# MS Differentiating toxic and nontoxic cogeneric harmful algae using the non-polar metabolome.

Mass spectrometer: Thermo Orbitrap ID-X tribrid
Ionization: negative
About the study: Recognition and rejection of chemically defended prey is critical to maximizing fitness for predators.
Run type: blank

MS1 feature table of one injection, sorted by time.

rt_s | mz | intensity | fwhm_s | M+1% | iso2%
290 | 218.989 | 6.5e4 | 5 | - | -
290 | 463.039 | 4.3e4 | 12 | - | -
290 | 485.025 | 4.2e4 | 85 | - | -
290 | 331.002 | 4.1e4 | 4 | - | -
290 | 585.017 | 4.1e4 | 3 | - | -
290 | 591.471 | 1.1e5 | 5 | 34 | -
290 | 965.927 | 8.1e4 | 4 | 89 | -
290 | 615.027 | 4.2e4 | 98 | - | -
291 | 515.454 | 7.1e4 | 5 | - | -
291 | 540.476 | 5.6e4 | 6 | - | -
291 | 591.572 | 7.7e4 | 4 | 38 | -
291 | 319.002 | 4.1e4 | 9 | - | -
291 | 321.017 | 4.1e4 | 8 | - | -
292 | 385.010 | 8.2e4 | 16 | - | -
292 | 351.008 | 6.3e4 | 4 | - | -
292 | 262.995 | 6.1e4 | 33 | - | -
292 | 312.992 | 4.8e4 | 22 | - | -
292 | 401.005 | 4.7e4 | 3 | - | -
292 | 779.051 | 4.6e4 | 25 | - | -
292 | 509.025 | 4.2e4 | 18 | - | -
292 | 329.003 | 4.2e4 | 23 | - | -
292 | 218.989 | 6.3e4 | 3 | - | -
294 | 1159.276 | 8.1e4 | 8 | 107 | 94
294 | 368.999 | 5.6e4 | 3 | - | -
295 | 356.998 | 5.9e4 | 9 | - | -
295 | 331.002 | 4.0e4 | 3 | - | -
296 | 791.667 | 5.5e4 | 10 | 66 | -
296 | 173.435 | 5.3e4 | 17 | - | -
296 | 182.988 | 4.3e4 | 17 | - | -
296 | 683.319 | 9.6e4 | 5 | 34 | 47
296 | 798.300 | 5.4e4 | 5 | - | -
296 | 218.988 | 5.0e4 | 4 | - | -
297 | 795.299 | 7.2e4 | 4 | 40 | -
297 | 799.295 | 5.8e4 | 7 | - | -
297 | 681.321 | 4.4e4 | 7 | - | -
297 | 627.423 | 4.0e4 | 4 | - | -
298 | 513.447 | 4.9e4 | 6 | - | -
298 | 368.999 | 4.4e4 | 6 | - | -
299 | 540.476 | 5.8e4 | 5 | - | -
300 | 351.008 | 4.8e4 | 13 | - | -
